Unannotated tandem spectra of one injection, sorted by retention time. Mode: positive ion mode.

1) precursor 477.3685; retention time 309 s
#mass/charge | Intensity
57.0752 | 11
59.0618 | 77
60.0046 | 4
195.0319 | 7
271.2044 | 8
279.1162 | 65
335.1871 | 18
361.1006 | 100
417.1577 | 73
417.1752 | 65

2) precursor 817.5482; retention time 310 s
#mass/charge | Intensity
163.1110 | 5
179.1050 | 5
184.0760 | 1
195.0375 | 2
219.1734 | 19
308.1186 | 2
346.1734 | 2
364.1876 | 4
470.2303 | 7
526.2943 | 7
576.2707 | 11
582.3341 | 1
632.3293 | 18
670.3826 | 1
688.3926 | 52
697.5229 | 1
744.4577 | 22
759.5828 | 1
800.5135 | 14
817.5480 | 100

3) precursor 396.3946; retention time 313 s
#mass/charge | Intensity
59.0636 | 66
101.0580 | 11
113.1330 | 26
149.0235 | 100
149.0452 | 4
195.0371 | 4
249.0721 | 7
249.0908 | 9
261.1594 | 22
341.1680 | 39
379.2029 | 34
379.2195 | 21

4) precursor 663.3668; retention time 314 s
#mass/charge | Intensity
59.0665 | 6
663.3748 | 100

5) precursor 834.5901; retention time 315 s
#mass/charge | Intensity
184.0752 | 3
236.2380 | 16
264.2668 | 9
462.4731 | 3
474.4618 | 8
474.4782 | 3
476.4856 | 4
492.4768 | 70
510.4830 | 18
654.5389 | 3
737.5107 | 3
774.4968 | 5
774.5219 | 16
776.4814 | 3
776.5396 | 6
816.5852 | 86
831.9311 | 3
834.5886 | 100

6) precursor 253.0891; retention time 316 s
#mass/charge | Intensity
59.0630 | 42
88.9382 | 2
114.9522 | 2
116.9684 | 61
134.9794 | 4
195.0363 | 100
253.0876 | 8

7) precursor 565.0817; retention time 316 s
#mass/charge | Intensity
116.9722 | 2
133.0645 | 2
195.0359 | 25
203.1450 | 2
268.9495 | 3
310.9999 | 6
329.0072 | 15
371.0548 | 100
565.0827 | 8

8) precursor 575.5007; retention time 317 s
#mass/charge | Intensity
145.1070 | 1
195.0306 | 3
387.2131 | 1
575.5068 | 100

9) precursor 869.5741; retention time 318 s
#mass/charge | Intensity
184.0730 | 23
575.5067 | 4
675.5435 | 100
697.5256 | 3
869.5717 | 23

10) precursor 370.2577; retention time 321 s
#mass/charge | Intensity
88.0788 | 1
104.1136 | 4
118.9240 | 3
162.9438 | 16
180.9650 | 4
222.0194 | 4
262.2581 | 13
353.3266 | 8
361.2505 | 29
370.2587 | 100

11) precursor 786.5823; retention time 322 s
#mass/charge | Intensity
184.0732 | 94
575.5153 | 6
723.5457 | 2
724.5330 | 5
726.1846 | 3
726.5212 | 12
728.4702 | 2
728.5215 | 100
768.5263 | 4

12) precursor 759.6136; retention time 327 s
#mass/charge | Intensity
184.0730 | 23
701.5565 | 100

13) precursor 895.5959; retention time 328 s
#mass/charge | Intensity
184.0742 | 16
701.5582 | 100
895.5825 | 23

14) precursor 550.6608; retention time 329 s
#mass/charge | Intensity
59.0631 | 17
83.0905 | 2
165.1012 | 2
195.0352 | 4
239.1495 | 4
351.2835 | 1
388.3553 | 3
548.8705 | 2
550.6607 | 100

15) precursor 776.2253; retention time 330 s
#mass/charge | Intensity
149.0444 | 1
184.0748 | 8
207.0301 | 1
223.0642 | 7
267.0010 | 6
281.0516 | 16
285.0085 | 1
297.0773 | 3
297.0931 | 2
299.0656 | 2
341.0187 | 16
355.0708 | 41
359.0341 | 3
371.1006 | 35
389.1094 | 3
415.0425 | 1
429.0861 | 26
445.1243 | 19
475.0169 | 1
503.1054 | 12
519.1396 | 8
593.4562 | 8
664.4644 | 1
701.5449 | 4
717.4333 | 4
717.4548 | 3
723.5491 | 5
741.1897 | 10
741.2309 | 3
776.2318 | 100

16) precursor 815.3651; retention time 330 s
#mass/charge | Intensity
116.9663 | 3
184.0751 | 2
195.0367 | 48
219.1743 | 5
306.1068 | 2
362.1763 | 10
427.0138 | 1
518.2606 | 2
580.3391 | 4
599.5062 | 4
603.0238 | 5
609.2226 | 1
621.0360 | 1
621.3479 | 11
626.5055 | 2
626.5208 | 5
673.1074 | 6
721.0459 | 3
724.5556 | 2
756.5479 | 1
784.4929 | 2
798.4614 | 1
798.4869 | 1
815.3655 | 100

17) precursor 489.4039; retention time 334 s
#mass/charge | Intensity
59.0637 | 18
195.0334 | 6
195.0446 | 3
237.0804 | 6
294.9955 | 2
295.1236 | 5
297.0376 | 2
328.2396 | 1
328.2593 | 3
409.3737 | 2
428.3659 | 10
429.2582 | 2
431.3669 | 18
471.3042 | 3
472.3367 | 5
487.8370 | 1
489.4068 | 100

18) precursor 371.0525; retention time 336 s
#mass/charge | Intensity
59.0632 | 9
114.9541 | 3
116.9677 | 31
134.9786 | 4
162.9424 | 3
184.8487 | 3
195.0372 | 74
232.9740 | 4
252.9589 | 2
268.9495 | 11
295.0015 | 5
310.9960 | 9
328.9977 | 4
329.0086 | 10
353.0388 | 4
353.0606 | 2
371.0548 | 100

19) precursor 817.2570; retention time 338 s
#mass/charge | Intensity
59.0635 | 24
163.1113 | 11
179.1051 | 38
184.0738 | 22
189.1620 | 5
195.0365 | 29
196.0376 | 7
219.1740 | 71
220.1874 | 1
318.1845 | 10
424.2085 | 2
429.3662 | 2
470.2307 | 27
564.3281 | 9
582.3546 | 7
623.4037 | 10
632.3259 | 22
634.4161 | 2
688.3958 | 12
757.4221 | 8
758.4256 | 10
758.4517 | 19
758.5556 | 19
758.5994 | 3
800.5079 | 55
800.5353 | 14
804.5464 | 19
805.5536 | 3
817.2667 | 100

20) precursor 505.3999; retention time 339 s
#mass/charge | Intensity
59.0629 | 44
371.3181 | 5
444.9880 | 12
505.3994 | 100

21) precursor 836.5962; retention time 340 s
#mass/charge | Intensity
184.0733 | 15
643.4804 | 5
643.5046 | 3
751.5670 | 7
778.5060 | 22
778.5446 | 100

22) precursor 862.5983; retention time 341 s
#mass/charge | Intensity
184.0726 | 12
520.5043 | 3
777.5231 | 4
804.5531 | 100
845.4785 | 3
845.5483 | 3
862.6063 | 20

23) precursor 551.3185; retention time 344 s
#mass/charge | Intensity
57.0757 | 2
327.0818 | 29
379.4129 | 7
383.1434 | 28
439.2047 | 100
495.2668 | 81

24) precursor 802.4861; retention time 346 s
#mass/charge | Intensity
203.1433 | 3
219.1738 | 100
220.1776 | 64
729.4661 | 5
785.5305 | 33

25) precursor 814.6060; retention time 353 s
#mass/charge | Intensity
184.0731 | 16
756.5535 | 100
814.6074 | 22

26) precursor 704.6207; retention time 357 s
#mass/charge | Intensity
86.0973 | 2
124.9998 | 5
184.0725 | 100
185.0757 | 40
686.5667 | 9
702.3128 | 6

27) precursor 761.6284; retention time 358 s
#mass/charge | Intensity
184.0730 | 24
703.5739 | 100
761.6224 | 12

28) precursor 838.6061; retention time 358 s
#mass/charge | Intensity
184.0733 | 11
780.5550 | 100
838.6086 | 14

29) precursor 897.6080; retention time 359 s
#mass/charge | Intensity
184.0730 | 18
703.5759 | 100
897.6044 | 18

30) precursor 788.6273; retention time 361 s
#mass/charge | Intensity
184.0731 | 22
603.5398 | 1
647.5021 | 13
730.5358 | 10
770.6130 | 1
780.5502 | 9
788.6228 | 100

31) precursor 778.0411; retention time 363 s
#mass/charge | Intensity
184.0734 | 64
185.0747 | 6
595.4734 | 6
719.4547 | 6
719.5000 | 2
756.5539 | 100
757.5518 | 25
758.5618 | 12

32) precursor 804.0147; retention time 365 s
#mass/charge | Intensity
124.9970 | 3
146.9830 | 2
184.0720 | 55
185.0761 | 6
219.1744 | 8
220.1818 | 2
502.3476 | 2
520.3255 | 3
599.5005 | 6
603.5281 | 9
619.4547 | 13
620.4543 | 5
620.4734 | 16
621.4770 | 8
744.4402 | 5
744.4785 | 14
744.5452 | 9
745.4814 | 8
745.5537 | 100
781.5769 | 7
782.5616 | 58
783.5747 | 31
784.5479 | 4
784.5705 | 3
804.0156 | 6

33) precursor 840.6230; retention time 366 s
#mass/charge | Intensity
184.0736 | 11
782.5686 | 100
840.6180 | 20

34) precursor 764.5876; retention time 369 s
#mass/charge | Intensity
184.0740 | 35
337.2764 | 3
339.2900 | 4
623.5024 | 100
706.5385 | 77

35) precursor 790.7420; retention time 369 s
#mass/charge | Intensity
184.0741 | 33
369.3530 | 100
386.3809 | 3
404.3899 | 35
607.4652 | 5
649.5175 | 14
731.4624 | 4
732.5550 | 18
756.5531 | 10
757.5593 | 12
780.5525 | 9
781.5600 | 9
782.5723 | 13
783.5691 | 9
790.7483 | 2

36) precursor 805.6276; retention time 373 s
#mass/charge | Intensity
184.0739 | 32
185.0771 | 1
600.5062 | 1
621.4917 | 1
622.4891 | 4
645.4824 | 1
745.4806 | 1
746.4819 | 5
769.4741 | 1
782.5724 | 6
783.5712 | 1
784.5829 | 1
786.5900 | 1
787.6191 | 1
805.6196 | 100

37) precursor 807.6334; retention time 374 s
#mass/charge | Intensity
86.0981 | 3
125.0005 | 8
184.0734 | 100
184.9618 | 3
185.0763 | 37
496.3404 | 2
497.3431 | 3
804.9833 | 18

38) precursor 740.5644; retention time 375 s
#mass/charge | Intensity
184.0736 | 28
339.2924 | 2
557.5083 | 2
599.5027 | 100
738.1628 | 2

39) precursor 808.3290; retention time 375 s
#mass/charge | Intensity
125.0006 | 4
184.0739 | 100
185.0770 | 22
186.0785 | 5
805.9837 | 3
806.5673 | 2

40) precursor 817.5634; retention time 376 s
#mass/charge | Intensity
184.0736 | 39
185.0733 | 4
623.5172 | 3
645.4869 | 17
759.5739 | 5
769.4742 | 17
806.5717 | 100
807.5742 | 34
808.5787 | 46
809.5821 | 39
810.5860 | 23
811.5812 | 3

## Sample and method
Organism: Homo sapiens
Study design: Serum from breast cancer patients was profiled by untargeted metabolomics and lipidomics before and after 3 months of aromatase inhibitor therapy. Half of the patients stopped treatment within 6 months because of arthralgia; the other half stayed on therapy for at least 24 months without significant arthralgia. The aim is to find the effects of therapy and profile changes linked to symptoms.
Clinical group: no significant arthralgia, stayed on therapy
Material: serum
Treatment: aromatase inhibitor therapy
Method: positive mode
Time: 3 months
Project: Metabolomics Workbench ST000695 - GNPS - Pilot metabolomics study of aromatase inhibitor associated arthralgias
